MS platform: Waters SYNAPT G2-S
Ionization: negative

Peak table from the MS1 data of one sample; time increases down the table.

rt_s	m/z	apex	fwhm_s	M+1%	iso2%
811	173.870	1.7e3	16	-	-
816	127.869	2.7e3	16	-	-
816	135.901	2.0e3	23	-	-
816	225.894	1.6e3	23	-	-
819	145.929	2.1e4	36	3	2
819	235.923	1.1e4	33	7	3
819	352.847	8.2e3	28	12	3
819	101.940	6.5e3	36	4	-
819	151.922	3.3e3	56	-	-
819	190.926	2.8e3	28	-	-
819	262.854	2.7e3	28	-	-
824	356.824	2.5e3	41	25	-
827	195.911	4.3e3	44	10	9
827	420.832	3.8e3	33	-	-
827	424.809	1.7e3	39	17	-
831	207.929	2.0e3	52	-	-
